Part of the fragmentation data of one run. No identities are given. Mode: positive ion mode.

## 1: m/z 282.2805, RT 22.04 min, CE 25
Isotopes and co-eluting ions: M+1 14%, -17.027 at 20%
81.0708 | 64
83.0864 | 127
90.9773 | 74
95.0864 | 120
97.1022 | 162
109.1020 | 92
111.1179 | 101
135.1178 | 105
214.0059 | 81
214.9030 | 63
247.2437 | 169
265.2531 | 176
276.9063 | 75
282.2796 | 999

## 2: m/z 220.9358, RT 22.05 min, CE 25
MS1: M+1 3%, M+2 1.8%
90.9775 | 999
93.0710 | 15
107.0866 | 15
110.9228 | 16
161.1337 | 13
175.1482 | 15
203.1077 | 24

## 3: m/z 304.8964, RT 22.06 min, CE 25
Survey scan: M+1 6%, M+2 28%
90.9774 | 999
106.9511 | 137
273.1876 | 99

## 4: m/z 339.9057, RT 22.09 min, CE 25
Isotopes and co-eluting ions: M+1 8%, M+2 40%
81.0705 | 811
86.1104 | 586
95.0864 | 887
97.1020 | 674
109.1019 | 630
170.9597 | 657
279.2310 | 999

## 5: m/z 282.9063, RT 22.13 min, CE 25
81.0708 | 511
89.0608 | 609
95.0864 | 603
109.1017 | 562
121.1021 | 414
123.1181 | 380
135.1182 | 570
163.1125 | 352
232.9301 | 674
247.1709 | 838
250.9391 | 370
265.1810 | 999
265.2167 | 795
265.2499 | 394

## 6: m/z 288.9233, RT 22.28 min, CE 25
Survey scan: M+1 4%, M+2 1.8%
90.9776 | 999
220.9100 | 14
220.9355 | 557

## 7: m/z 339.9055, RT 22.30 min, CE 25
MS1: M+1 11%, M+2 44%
78.0905 | 655
95.0859 | 763
110.9186 | 759
121.1026 | 999
124.8559 | 719
142.9043 | 638
150.1333 | 601
152.9483 | 700
229.9132 | 988
306.0258 | 802

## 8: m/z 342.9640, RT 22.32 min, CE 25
76.0680 | 304
81.0710 | 339
82.9458 | 565
95.0865 | 638
99.0301 | 383
105.0341 | 505
163.0766 | 999
230.8133 | 376
244.9377 | 291
283.2640 | 718

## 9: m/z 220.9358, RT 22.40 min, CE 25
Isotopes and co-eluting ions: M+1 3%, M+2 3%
81.0706 | 14
90.9776 | 999
95.0864 | 16
109.0643 | 11
119.0860 | 12
121.1018 | 13
133.1021 | 18
179.0714 | 11
203.1074 | 12
203.1441 | 13

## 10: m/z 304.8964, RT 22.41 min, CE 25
90.9775 | 999
199.2360 | 78
240.9138 | 103

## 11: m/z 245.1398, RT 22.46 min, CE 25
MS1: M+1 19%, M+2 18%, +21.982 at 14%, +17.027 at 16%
81.0705 | 116
83.0861 | 208
97.1020 | 354
107.0858 | 101
113.9641 | 115
125.0968 | 820
137.9138 | 94
143.0722 | 118
150.0202 | 101
157.0866 | 102
171.1027 | 113
189.1133 | 999
227.1287 | 160
245.1375 | 988

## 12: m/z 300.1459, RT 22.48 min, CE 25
89.0606 | 24
95.0864 | 27
133.0862 | 35
142.8197 | 20
144.8805 | 24
216.9514 | 41
234.9621 | 64
237.1497 | 20
265.1818 | 22
265.2163 | 28
283.1203 | 24
300.1458 | 999

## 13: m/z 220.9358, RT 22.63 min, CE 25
81.0710 | 14
90.9776 | 999
93.0709 | 19
97.0087 | 14
119.0859 | 18
123.0812 | 13
147.1171 | 12
161.0979 | 15
161.1326 | 17
175.1133 | 15
179.9035 | 14
203.1074 | 16
203.1444 | 23
203.1825 | 15

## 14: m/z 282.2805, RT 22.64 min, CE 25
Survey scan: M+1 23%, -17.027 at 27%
77.1056 | 56
81.0706 | 72
83.0865 | 89
90.9774 | 109
95.0864 | 99
97.1020 | 127
102.9709 | 49
111.1178 | 78
135.1170 | 66
149.1326 | 81
247.2416 | 126
264.2376 | 65
265.2545 | 138
282.2797 | 999

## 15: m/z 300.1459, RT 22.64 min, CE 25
89.0604 | 39
95.0862 | 34
133.0871 | 26
158.9846 | 21
216.9514 | 43
230.1148 | 23
234.9622 | 51
249.8612 | 19
265.2168 | 28
300.1458 | 999

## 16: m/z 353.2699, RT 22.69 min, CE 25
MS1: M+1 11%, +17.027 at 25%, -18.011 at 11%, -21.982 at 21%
81.0705 | 558
90.9773 | 652
95.0861 | 999
109.1012 | 595
121.1017 | 753
123.1169 | 584
135.1172 | 572
141.1277 | 410
153.1276 | 293
155.1439 | 291
164.9190 | 327
279.2336 | 521
294.7828 | 287
306.9051 | 294

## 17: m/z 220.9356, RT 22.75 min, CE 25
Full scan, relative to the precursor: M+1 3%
90.9775 | 999
93.0703 | 13
95.0858 | 20
119.0867 | 17
153.1660 | 12
161.1329 | 16
175.1124 | 24
179.9029 | 14
203.1060 | 15

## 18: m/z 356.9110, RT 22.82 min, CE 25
90.9776 | 514
220.9354 | 999
226.8918 | 57
244.9033 | 81
288.9222 | 444
311.2958 | 140

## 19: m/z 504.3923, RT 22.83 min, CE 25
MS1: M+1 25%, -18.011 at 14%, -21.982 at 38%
168.1057 | 167
213.1125 | 505
231.1234 | 607
251.8958 | 182
283.2629 | 189
313.2746 | 833
341.2707 | 223
469.3559 | 999

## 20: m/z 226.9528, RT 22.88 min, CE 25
84.9606 | 69
90.9776 | 999
107.0863 | 53
113.9645 | 50
121.1023 | 42
123.0811 | 43
125.0963 | 88
158.9643 | 133
167.0710 | 51
184.9701 | 45
186.0590 | 63
189.1128 | 53
191.1074 | 112
209.1540 | 47

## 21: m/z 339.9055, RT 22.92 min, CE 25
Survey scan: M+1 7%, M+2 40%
111.1182 | 695
229.8808 | 999
279.2331 | 719

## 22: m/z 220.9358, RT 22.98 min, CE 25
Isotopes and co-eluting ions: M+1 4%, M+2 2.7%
81.0709 | 10
90.9775 | 999
95.0501 | 10
119.0864 | 14
121.1019 | 10
133.1017 | 15
161.0972 | 14
175.1129 | 18
177.0524 | 12
185.1338 | 13
193.1227 | 13
203.1436 | 18
203.1798 | 17

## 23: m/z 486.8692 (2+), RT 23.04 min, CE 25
77.9789 | 92
79.1947 | 86
86.9547 | 68
90.9773 | 273
110.9209 | 83
220.9351 | 517
226.9534 | 92
231.6729 | 78
282.9057 | 191
288.9237 | 505
300.9165 | 105
301.5407 | 301
350.8925 | 999
418.8812 | 192

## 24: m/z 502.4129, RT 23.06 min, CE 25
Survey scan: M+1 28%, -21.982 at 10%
78.8947 | 114
90.9775 | 132
109.1021 | 273
173.1178 | 199
220.9355 | 199
229.1449 | 610
286.8260 | 169
313.2748 | 999
467.3820 | 779

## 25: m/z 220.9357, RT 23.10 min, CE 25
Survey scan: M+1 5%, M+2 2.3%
90.9775 | 999
95.0863 | 15
97.0085 | 15
111.1000 | 12
119.0861 | 22
121.1019 | 15
123.0813 | 14
161.0977 | 14
168.0340 | 14
175.1130 | 16
179.9042 | 18
203.1441 | 25

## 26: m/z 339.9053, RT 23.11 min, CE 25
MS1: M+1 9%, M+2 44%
95.0863 | 755
110.9164 | 480
152.9480 | 589
279.2334 | 999

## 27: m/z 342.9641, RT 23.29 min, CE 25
83.0866 | 344
105.0345 | 290
109.1024 | 515
129.9129 | 261
163.0755 | 999
227.9002 | 588
227.9247 | 542
283.2639 | 712

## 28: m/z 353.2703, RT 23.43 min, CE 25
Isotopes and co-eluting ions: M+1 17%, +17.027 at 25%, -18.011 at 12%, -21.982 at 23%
81.0707 | 444
90.9775 | 258
95.0863 | 425
109.0660 | 214
109.1018 | 411
121.1022 | 340
123.1177 | 334
149.1329 | 280
168.0113 | 239
169.1233 | 228
251.2378 | 251
261.2212 | 316
279.2325 | 436
353.2755 | 999

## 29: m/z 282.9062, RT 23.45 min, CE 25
81.0705 | 498
89.0609 | 767
95.0867 | 709
107.0864 | 462
109.1022 | 707
133.0867 | 518
135.1177 | 716
232.9298 | 541
247.1711 | 999
247.2425 | 549
250.9393 | 461
265.1808 | 772
265.2173 | 600
265.2531 | 469

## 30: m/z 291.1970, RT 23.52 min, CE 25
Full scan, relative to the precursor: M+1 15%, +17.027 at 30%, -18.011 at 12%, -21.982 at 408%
90.9774 | 267
93.0703 | 89
107.0862 | 99
119.0864 | 96
149.1339 | 106
165.0917 | 197
193.1234 | 160
222.9378 | 117
245.1907 | 161
255.1751 | 105
263.2018 | 128
273.1845 | 277
291.1956 | 999

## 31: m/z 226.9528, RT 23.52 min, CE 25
84.9606 | 75
90.9776 | 999
97.1022 | 39
107.0863 | 45
109.1020 | 39
121.1019 | 39
125.0970 | 90
158.9647 | 138
163.1131 | 39
186.0587 | 93
189.1124 | 47
191.1072 | 63
209.1178 | 53
209.1539 | 42

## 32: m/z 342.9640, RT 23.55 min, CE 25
82.9458 | 246
83.0860 | 286
163.0758 | 999
185.8607 | 259

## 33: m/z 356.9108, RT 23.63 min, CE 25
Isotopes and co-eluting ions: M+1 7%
80.9491 | 55
90.0917 | 56
90.9775 | 646
168.0365 | 57
216.0845 | 48
220.9355 | 999
244.9036 | 63
288.9233 | 381
303.8470 | 42
311.2959 | 120

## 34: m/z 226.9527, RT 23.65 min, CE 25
90.9775 | 999
97.1018 | 40
107.0862 | 41
109.1020 | 38
123.0808 | 42
125.0975 | 81
158.9646 | 113
163.1122 | 43
169.0867 | 41
184.9708 | 47
186.0592 | 57
189.1122 | 62
191.1071 | 79
209.1175 | 51

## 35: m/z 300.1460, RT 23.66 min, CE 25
89.0604 | 48
97.0002 | 18
133.0862 | 23
135.9988 | 25
216.9514 | 46
229.7609 | 29
234.9618 | 69
300.1458 | 999

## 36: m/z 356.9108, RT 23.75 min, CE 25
90.9774 | 527
97.1019 | 56
220.9354 | 999
244.9044 | 49
245.2867 | 53
288.9236 | 271
311.2948 | 167

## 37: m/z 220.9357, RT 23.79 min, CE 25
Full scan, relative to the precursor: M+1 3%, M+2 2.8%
81.0709 | 10
90.9776 | 999
109.1021 | 12
175.1128 | 13
178.9782 | 17
179.9033 | 11
185.1338 | 12
203.1070 | 21

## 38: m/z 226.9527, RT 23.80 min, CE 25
84.9607 | 51
90.9776 | 999
97.1021 | 43
121.1023 | 34
123.0812 | 42
125.0969 | 83
149.0974 | 40
158.9650 | 117
167.0711 | 46
184.9700 | 45
186.0594 | 70
189.1131 | 58
191.1083 | 98
209.1182 | 41

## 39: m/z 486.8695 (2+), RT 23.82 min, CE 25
81.7719 | 68
90.9776 | 218
92.4569 | 69
176.8857 | 69
220.9351 | 372
229.7632 | 92
282.9073 | 215
288.9228 | 591
350.8931 | 999
418.8812 | 162
565.5877 | 90

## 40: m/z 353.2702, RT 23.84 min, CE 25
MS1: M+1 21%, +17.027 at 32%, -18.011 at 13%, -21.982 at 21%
81.0709 | 473
90.9778 | 396
95.0865 | 526
107.0869 | 221
109.1020 | 239
121.1017 | 232
135.1181 | 279
153.1273 | 233
233.2274 | 244
243.2129 | 219
275.2037 | 242
279.2323 | 462
293.2125 | 234
353.2695 | 999

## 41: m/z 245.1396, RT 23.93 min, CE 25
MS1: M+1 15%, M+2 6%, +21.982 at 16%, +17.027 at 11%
83.0865 | 139
97.1020 | 377
107.0864 | 142
111.0813 | 181
113.9647 | 155
121.1021 | 136
125.0967 | 940
133.1019 | 116
139.0760 | 118
143.1081 | 141
171.1023 | 191
189.1131 | 954
227.1283 | 185
245.1383 | 999

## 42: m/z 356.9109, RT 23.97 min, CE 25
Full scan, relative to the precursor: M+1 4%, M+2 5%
90.0921 | 52
90.9777 | 554
110.9250 | 58
121.0240 | 44
220.9355 | 999
247.2422 | 47
247.7386 | 48
288.9236 | 328
311.2948 | 165

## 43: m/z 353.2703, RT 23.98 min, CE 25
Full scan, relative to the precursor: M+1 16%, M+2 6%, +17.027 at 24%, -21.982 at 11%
81.0709 | 654
90.9775 | 541
95.0864 | 737
109.1022 | 596
121.1020 | 613
123.1178 | 337
135.1177 | 349
144.8656 | 297
149.1338 | 289
222.9417 | 272
261.2234 | 347
279.2324 | 881
353.2681 | 999

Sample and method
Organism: Mus musculus
Mass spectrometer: Thermo Q Exactive Plus Orbitrap
Time: 16 weeks
Treatment: normal diet
Genotype: wild type
Method: positive mode, reversed phase C18
Material: liver
Run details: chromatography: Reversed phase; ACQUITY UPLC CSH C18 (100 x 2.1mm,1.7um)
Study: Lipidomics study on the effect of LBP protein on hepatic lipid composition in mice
